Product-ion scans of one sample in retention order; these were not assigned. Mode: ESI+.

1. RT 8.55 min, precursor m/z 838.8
227.0 <1000>
159.0 <395>
430.9 <373>
362.9 <336>
294.9 <193>
207.1 <125>
141.6 <113>
193.8 <111>
228.0 <111>
362.3 <107>
617.4 <107>
428.2 <105>
487.4 <102>
809.6 <100>
235.1 <98>
298.9 <98>
637.5 <96>
465.8 <94>
143.3 <92>
155.0 <92>
175.1 <90>
199.0 <90>
770.6 <90>
836.8 <90>
296.0 <88>
485.4 <88>
119.8 <86>
566.9 <86>
796.7 <86>
837.1 <86>
521.4 <84>
750.6 <84>
159.1 <82>
321.2 <82>
366.9 <82>
433.3 <82>

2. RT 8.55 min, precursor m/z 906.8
227.0 <1000>
362.9 <684>
159.0 <314>
430.9 <309>
211.0 <146>
862.3 <144>
904.0 <144>
459.9 <138>
160.1 <136>
294.9 <136>
501.3 <136>
66.9 <133>
874.6 <133>
80.0 <130>
430.3 <130>
163.0 <128>
229.0 <128>
680.7 <128>
906.6 <128>
252.0 <125>
346.5 <125>
313.0 <122>
245.0 <120>
875.1 <117>
314.2 <114>
889.7 <114>
93.4 <112>
277.2 <112>
804.0 <109>
319.2 <106>
571.3 <106>
198.0 <104>
497.4 <104>
868.6 <104>
907.0 <104>
313.2 <101>

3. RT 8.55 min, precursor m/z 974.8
227.0 <1000>
430.9 <543>
362.9 <502>
227.9 <369>
159.0 <352>
364.0 <206>
642.8 <188>
295.1 <181>
345.2 <181>
223.1 <171>
639.4 <171>
946.1 <164>
376.9 <160>
437.2 <160>
99.0 <157>
437.2 <153>
499.9 <150>
104.9 <146>
330.2 <146>
778.0 <146>
636.9 <143>
637.6 <143>
243.9 <139>
332.3 <139>
434.9 <139>
507.4 <139>
633.2 <139>
910.7 <136>
184.9 <132>
306.9 <132>
497.4 <132>
636.8 <129>
735.6 <129>
922.1 <129>
289.1 <125>
378.9 <125>

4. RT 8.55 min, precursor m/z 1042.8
362.9 <1000>
430.9 <925>
226.9 <828>
945.9 <374>
159.0 <362>
493.2 <339>
644.9 <322>
696.3 <316>
112.9 <310>
227.0 <305>
242.9 <281>
821.1 <276>
294.9 <264>
431.0 <264>
498.9 <264>
383.0 <259>
228.9 <253>
374.4 <253>
455.0 <253>
634.9 <253>
858.5 <253>
974.7 <253>
179.8 <247>
200.9 <247>
137.6 <241>
139.5 <241>
45.5 <236>
116.2 <236>
375.3 <236>
430.8 <230>
566.9 <230>
301.2 <224>
567.9 <224>
596.8 <224>
805.1 <224>
898.0 <224>

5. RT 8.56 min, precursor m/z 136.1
136.1 <1000>
121.1 <645>
134.1 <645>
73.0 <589>
118.1 <556>
106.1 <467>
122.1 <467>
107.9 <433>
88.0 <311>
123.1 <189>

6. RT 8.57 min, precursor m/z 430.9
311.3 <1000>
226.9 <990>
159.0 <867>
312.3 <775>
91.0 <531>
103.0 <531>
148.4 <531>
142.0 <521>
67.7 <479>
149.1 <459>
375.2 <459>
275.2 <439>
235.1 <418>
431.3 <418>
184.9 <408>
319.2 <367>
339.0 <367>
339.3 <347>
165.6 <306>
159.0 <265>
45.5 <153>
373.9 <153>
277.5 <143>
162.2 <92>

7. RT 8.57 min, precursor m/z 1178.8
227.0 <1000>
566.9 <404>
430.9 <362>
566.9 <330>
634.9 <330>
135.0 <309>
334.9 <287>
498.9 <287>
159.0 <266>
46.4 <255>
243.9 <255>
810.4 <255>
166.5 <250>
352.9 <245>
553.5 <245>
131.4 <239>
388.9 <239>
874.7 <239>
941.2 <239>
637.8 <234>
858.8 <234>
178.3 <229>
845.1 <229>
174.9 <223>
715.2 <223>
316.3 <218>
906.0 <218>
91.0 <213>
351.1 <207>
331.3 <202>
356.3 <202>
635.9 <202>
363.1 <197>
642.9 <197>
650.9 <197>
229.0 <192>

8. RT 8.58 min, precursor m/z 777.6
777.6 <1000>
226.9 <630>
371.2 <455>
633.4 <377>
745.5 <325>
219.0 <318>
209.1 <312>
480.1 <299>
437.2 <292>
319.1 <286>
543.5 <286>
754.5 <286>
430.9 <279>
638.1 <279>
718.2 <279>
755.1 <279>
135.1 <273>
171.1 <273>
332.2 <273>
359.1 <273>
657.4 <273>
159.0 <253>
572.5 <253>
386.8 <247>
777.6 <247>
123.1 <240>
163.0 <240>
298.9 <240>
427.3 <240>
744.5 <240>
511.3 <234>
530.4 <234>
549.6 <234>
301.2 <227>
438.2 <227>
231.1 <221>

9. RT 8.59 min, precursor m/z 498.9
159.0 <1000>
226.9 <519>
162.9 <386>
64.6 <302>
175.1 <302>
457.3 <281>
417.4 <243>
375.3 <238>
485.4 <222>
220.1 <217>
496.3 <217>
91.0 <212>
419.3 <201>
251.1 <185>
412.8 <180>
322.9 <169>
84.5 <164>
132.4 <153>
381.1 <153>
185.9 <148>
265.0 <132>
158.7 <122>
497.4 <95>
432.7 <69>
229.0 <63>

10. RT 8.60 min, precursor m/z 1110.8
227.0 <1000>
430.9 <790>
362.9 <603>
159.0 <335>
634.9 <335>
634.9 <330>
1078.7 <316>
659.7 <297>
412.8 <249>
633.5 <249>
75.3 <244>
383.2 <244>
631.4 <239>
702.9 <234>
361.2 <225>
681.4 <225>
584.5 <220>
271.0 <211>
345.2 <206>
448.3 <206>
445.3 <201>
92.1 <196>
88.0 <187>
128.9 <187>
776.8 <187>
1108.7 <187>
300.9 <182>
685.7 <182>
751.8 <182>
803.1 <182>
321.5 <177>
498.9 <177>
503.0 <177>
566.9 <177>
573.4 <177>
1068.8 <177>

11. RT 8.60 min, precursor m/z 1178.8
227.0 <1000>
362.9 <532>
329.2 <385>
159.0 <376>
481.1 <280>
154.7 <261>
801.8 <243>
114.4 <239>
227.0 <229>
294.9 <229>
323.7 <229>
669.2 <229>
1118.7 <225>
141.7 <216>
618.8 <216>
121.0 <211>
430.9 <211>
497.4 <211>
635.9 <206>
932.2 <202>
111.5 <197>
929.8 <197>
427.3 <193>
838.6 <193>
543.1 <188>
583.0 <188>
795.1 <188>
635.0 <183>
805.9 <183>
388.3 <179>
390.9 <179>
438.0 <179>
725.5 <179>
497.4 <174>
544.0 <174>
51.2 <170>

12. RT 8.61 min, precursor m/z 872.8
227.0 <1000>
159.0 <624>
498.9 <478>
465.2 <382>
101.1 <357>
430.9 <350>
212.1 <344>
869.6 <344>
329.3 <331>
439.1 <331>
396.8 <312>
369.3 <306>
632.8 <293>
636.8 <293>
432.7 <287>
437.2 <287>
518.4 <280>
839.2 <280>
613.6 <268>
361.2 <261>
437.2 <261>
499.9 <261>
556.8 <261>
76.4 <255>
187.1 <255>
299.0 <255>
578.8 <255>
661.5 <255>
737.5 <255>
743.6 <255>
323.2 <248>
363.7 <248>
584.8 <248>
738.8 <248>
869.7 <248>
329.2 <242>

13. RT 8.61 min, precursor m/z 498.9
159.0 <1000>
227.0 <472>
467.3 <417>
497.4 <390>
230.9 <319>
317.2 <258>
162.9 <253>
457.3 <253>
145.9 <242>
184.9 <242>
366.9 <242>
496.3 <242>
160.0 <236>
172.1 <231>
213.0 <231>
451.5 <231>
362.9 <225>
238.5 <214>
158.7 <203>
117.7 <187>
404.8 <187>
78.5 <181>
263.1 <181>
270.9 <181>
338.9 <181>
497.0 <181>
229.9 <176>
386.2 <170>
122.2 <165>
325.2 <165>
344.8 <154>
306.8 <148>
447.3 <143>
496.6 <137>
94.4 <132>
355.2 <132>

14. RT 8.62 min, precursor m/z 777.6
777.6 <1000>
159.0 <429>
777.6 <370>
227.0 <337>
427.2 <310>
774.5 <299>
178.1 <283>
367.2 <266>
709.5 <266>
125.1 <261>
447.2 <261>
641.9 <261>
97.4 <255>
174.9 <250>
352.2 <245>
298.0 <239>
441.2 <234>
672.1 <234>
743.0 <234>
467.3 <228>
629.4 <228>
507.1 <223>
371.2 <212>
430.9 <212>
612.7 <212>
91.0 <207>
364.3 <201>
439.1 <201>
448.8 <201>
777.2 <201>
777.4 <201>
242.9 <196>
569.3 <190>
275.1 <185>
379.9 <185>
550.8 <185>

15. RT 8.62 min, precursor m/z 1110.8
227.0 <1000>
362.9 <528>
498.9 <412>
430.9 <405>
159.0 <307>
566.9 <236>
798.7 <232>
294.9 <221>
501.7 <195>
648.5 <195>
107.6 <191>
441.3 <191>
190.4 <180>
499.9 <180>
328.8 <176>
591.3 <172>
1060.7 <172>
431.9 <169>
61.8 <165>
227.9 <165>
376.1 <165>
794.8 <165>
329.2 <161>
568.0 <161>
271.0 <157>
321.2 <154>
369.2 <154>
499.9 <154>
793.3 <154>
814.6 <154>
870.7 <154>
1107.7 <154>
361.1 <150>
595.8 <150>
642.3 <150>
758.8 <150>

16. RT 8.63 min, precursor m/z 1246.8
227.0 <1000>
498.9 <497>
430.9 <428>
159.0 <402>
362.9 <365>
634.9 <344>
571.8 <307>
116.9 <302>
226.5 <275>
786.8 <265>
1048.7 <265>
885.6 <259>
152.2 <254>
656.9 <254>
786.2 <254>
212.6 <243>
724.1 <243>
871.2 <243>
333.2 <238>
565.8 <238>
764.5 <238>
228.0 <233>
705.8 <233>
333.2 <228>
400.2 <228>
685.7 <228>
732.8 <217>
300.9 <212>
711.1 <212>
465.2 <206>
1077.8 <206>
702.9 <201>
989.6 <201>
769.5 <196>
252.1 <190>
364.0 <190>

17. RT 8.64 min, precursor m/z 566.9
159.0 <1000>
227.0 <302>
160.0 <152>
228.0 <130>
92.8 <125>
106.5 <115>
137.7 <105>
134.2 <99>
48.8 <95>
99.6 <95>
123.8 <95>
503.3 <93>
140.9 <91>
162.9 <91>
565.4 <91>
278.1 <89>
97.7 <87>
120.2 <87>
141.9 <85>
243.9 <85>
266.5 <85>
91.0 <83>
421.3 <83>
431.3 <81>
547.4 <81>
237.1 <79>
283.3 <79>
320.9 <79>
493.4 <79>
164.0 <77>
188.9 <77>
189.0 <77>
381.2 <77>
438.0 <77>
143.1 <75>
202.1 <75>

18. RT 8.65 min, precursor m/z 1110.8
227.0 <1000>
362.9 <862>
498.9 <581>
159.0 <473>
437.2 <335>
105.4 <323>
273.1 <323>
430.9 <299>
438.2 <293>
69.0 <281>
380.2 <275>
229.0 <270>
226.3 <263>
67.2 <258>
305.2 <258>
400.2 <258>
711.9 <258>
496.2 <251>
510.4 <251>
566.9 <251>
579.4 <251>
847.4 <251>
115.4 <245>
399.2 <245>
541.4 <245>
96.5 <240>
345.5 <240>
361.2 <240>
610.7 <240>
692.8 <240>
916.7 <240>
837.4 <234>
898.7 <234>
421.3 <228>
715.8 <228>
299.8 <222>

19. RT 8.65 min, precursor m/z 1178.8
227.0 <1000>
362.9 <957>
430.9 <693>
498.9 <479>
634.9 <380>
653.1 <350>
159.0 <344>
573.1 <325>
107.8 <319>
654.4 <319>
704.9 <319>
566.9 <313>
905.2 <313>
993.9 <307>
332.3 <301>
431.0 <294>
813.4 <294>
725.3 <288>
174.7 <282>
702.8 <282>
878.2 <282>
1085.3 <282>
524.8 <276>
567.9 <276>
765.8 <276>
1146.8 <276>
488.9 <270>
372.2 <264>
386.2 <264>
653.0 <258>
711.1 <258>
220.0 <251>
251.3 <251>
295.9 <251>
377.1 <251>
386.3 <251>

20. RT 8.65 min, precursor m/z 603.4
603.4 <1000>
601.5 <645>
226.9 <572>
486.4 <355>
578.5 <342>
342.1 <335>
249.1 <329>
144.1 <322>
144.9 <322>
298.1 <316>
165.1 <309>
242.0 <296>
399.2 <296>
477.8 <296>
162.9 <290>
159.0 <276>
277.1 <276>
166.0 <270>
377.2 <270>
174.9 <263>
338.3 <257>
459.3 <257>
474.9 <257>
108.0 <250>
389.2 <250>
414.8 <250>
209.1 <243>
241.2 <243>
298.9 <243>
302.9 <243>
475.4 <243>
262.9 <237>
345.3 <237>
560.3 <237>
447.2 <230>
476.3 <230>

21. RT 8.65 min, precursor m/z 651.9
159.0 <1000>
227.0 <976>
283.3 <800>
648.8 <800>
638.8 <753>
315.9 <706>
244.9 <600>
616.2 <576>
648.4 <576>
651.9 <553>
329.2 <541>
588.9 <541>
591.4 <529>
651.6 <529>
372.1 <518>
573.4 <518>
230.9 <506>
246.9 <506>
312.9 <506>
353.0 <506>
398.9 <506>
247.1 <494>
402.9 <494>
649.8 <494>
448.8 <482>
516.5 <482>
605.8 <482>
648.9 <482>
245.1 <470>
418.9 <470>
393.3 <459>
483.9 <459>
595.4 <459>
242.9 <447>
272.2 <447>
604.7 <447>

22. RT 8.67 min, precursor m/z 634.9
227.0 <1000>
159.0 <449>
362.9 <206>
103.1 <203>
188.4 <199>
91.0 <186>
633.4 <182>
280.9 <176>
634.8 <176>
216.9 <172>
633.3 <166>
160.0 <162>
348.9 <162>
158.1 <159>
605.4 <152>
283.3 <149>
552.8 <149>
247.1 <145>
115.1 <142>
567.4 <142>
271.0 <139>
577.4 <139>
189.1 <135>
311.3 <132>
320.9 <132>
631.9 <132>
149.1 <128>
171.0 <128>
337.0 <128>
597.0 <128>
193.1 <125>
634.5 <125>
290.9 <122>
429.5 <122>
338.4 <118>
631.6 <118>

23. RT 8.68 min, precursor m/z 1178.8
226.9 <1000>
430.9 <323>
430.9 <321>
566.9 <198>
159.0 <191>
499.0 <158>
362.9 <142>
630.5 <137>
273.2 <132>
177.8 <130>
568.9 <127>
820.7 <127>
82.6 <125>
222.0 <125>
284.9 <125>
329.2 <122>
228.9 <117>
437.2 <117>
1045.9 <117>
317.2 <115>
582.3 <115>
775.0 <115>
228.0 <112>
295.0 <112>
135.0 <109>
227.0 <107>
237.4 <107>
498.6 <107>
715.5 <107>
763.7 <107>
777.7 <107>
782.8 <107>
142.5 <104>
519.1 <104>
634.9 <104>
701.3 <104>

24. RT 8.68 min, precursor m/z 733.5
227.0 <1000>
66.1 <314>
733.5 <310>
159.0 <276>
135.0 <247>
578.9 <226>
733.2 <226>
434.9 <222>
277.2 <213>
293.1 <213>
53.6 <209>
730.5 <209>
617.4 <205>
156.0 <197>
392.8 <188>
536.3 <188>
379.8 <184>
450.3 <184>
628.6 <184>
673.5 <184>
130.0 <180>
149.1 <172>
327.1 <167>
443.4 <163>
621.3 <163>
715.4 <163>
730.6 <163>
233.7 <155>
503.2 <155>
597.5 <155>
663.5 <155>
396.1 <151>
632.7 <151>
162.9 <142>
171.0 <142>
363.2 <142>

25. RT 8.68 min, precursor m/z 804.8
227.0 <1000>
362.9 <393>
469.4 <281>
349.9 <243>
227.7 <238>
770.5 <238>
779.0 <223>
64.0 <214>
159.0 <214>
203.4 <214>
264.9 <214>
299.9 <214>
467.0 <214>
584.8 <214>
728.8 <214>
771.5 <214>
797.0 <214>
171.1 <199>
414.8 <199>
514.4 <199>
189.1 <194>
263.2 <194>
428.8 <194>
402.3 <189>
616.0 <189>
782.1 <189>
796.5 <189>
801.7 <189>
517.5 <184>
294.9 <180>
465.2 <180>
587.4 <180>
733.6 <180>
804.7 <180>
151.0 <175>
462.1 <175>

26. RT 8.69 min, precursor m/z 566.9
227.0 <1000>
159.0 <844>
230.9 <218>
119.0 <184>
213.7 <177>
235.1 <177>
310.3 <173>
165.1 <163>
92.7 <156>
497.8 <156>
179.0 <153>
565.4 <153>
564.9 <150>
91.0 <146>
228.0 <146>
459.1 <146>
305.9 <129>
321.2 <122>
511.6 <122>
564.4 <122>
115.7 <119>
362.9 <119>
299.9 <116>
362.1 <116>
567.3 <112>
261.1 <109>
563.4 <102>
79.1 <95>
229.5 <95>
381.2 <95>
383.3 <92>
564.2 <92>
566.6 <88>
564.5 <75>
366.9 <71>
413.3 <65>

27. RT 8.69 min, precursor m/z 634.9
227.0 <1000>
159.0 <837>
357.3 <205>
615.4 <189>
614.7 <186>
144.9 <179>
205.1 <179>
598.9 <179>
71.3 <176>
159.0 <173>
211.1 <173>
610.4 <169>
120.3 <166>
488.3 <163>
133.7 <156>
363.8 <150>
578.8 <150>
129.3 <147>
603.4 <147>
369.3 <143>
577.5 <143>
207.1 <140>
634.6 <140>
597.4 <134>
158.9 <130>
335.2 <130>
577.4 <130>
169.4 <127>
227.9 <127>
369.2 <127>
443.4 <127>
599.9 <127>
634.9 <127>
111.1 <124>
226.5 <124>
447.3 <124>

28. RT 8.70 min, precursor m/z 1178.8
226.9 <1000>
430.9 <645>
362.9 <328>
498.9 <254>
294.9 <226>
875.2 <223>
227.0 <213>
50.3 <206>
140.6 <199>
448.8 <185>
566.9 <181>
84.6 <167>
222.6 <157>
576.4 <157>
677.5 <157>
166.3 <153>
686.4 <153>
366.9 <150>
830.8 <150>
227.9 <146>
956.8 <146>
369.2 <143>
634.9 <143>
159.0 <139>
389.8 <139>
635.0 <139>
294.8 <136>
243.9 <132>
700.7 <132>
371.2 <129>
601.5 <129>
647.6 <129>
445.1 <125>
769.3 <125>
438.9 <122>
665.5 <122>

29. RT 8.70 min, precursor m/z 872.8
159.0 <1000>
227.0 <425>
179.1 <346>
122.6 <340>
321.1 <333>
200.2 <327>
397.2 <320>
391.2 <314>
556.8 <314>
84.4 <307>
105.3 <307>
362.9 <307>
389.4 <307>
872.6 <307>
433.9 <301>
861.0 <301>
545.1 <294>
837.0 <294>
261.1 <288>
294.9 <288>
412.0 <288>
447.9 <288>
450.9 <288>
514.4 <288>
867.6 <288>
665.4 <281>
614.6 <274>
169.1 <268>
227.0 <268>
739.4 <268>
227.9 <261>
463.9 <261>
757.7 <261>
264.2 <255>
498.9 <255>
201.0 <248>

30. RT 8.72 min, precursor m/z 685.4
685.4 <1000>
685.6 <421>
159.0 <385>
669.4 <308>
227.0 <303>
263.1 <285>
571.6 <253>
284.9 <231>
295.0 <231>
334.8 <226>
203.0 <213>
683.4 <213>
179.1 <208>
469.3 <208>
685.4 <208>
467.2 <204>
520.8 <204>
598.9 <204>
602.4 <204>
462.9 <199>
487.3 <199>
613.4 <199>
298.9 <195>
610.4 <195>
685.3 <195>
502.5 <190>
673.9 <186>
252.9 <181>
524.8 <181>
547.0 <181>
620.5 <181>
248.9 <177>
583.6 <177>
133.0 <172>
312.3 <172>
325.2 <172>

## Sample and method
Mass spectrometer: maXis
Study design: Fractions of extracts from 39 marine-derived actinomycete bacterial strains were analysed by LC-MS for natural product discovery. Solvent blanks are interspersed between samples. No experimental comparison is designed.
Run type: blank
Project: ICBG Stuffs Upload
Keywords: proteomics
MassIVE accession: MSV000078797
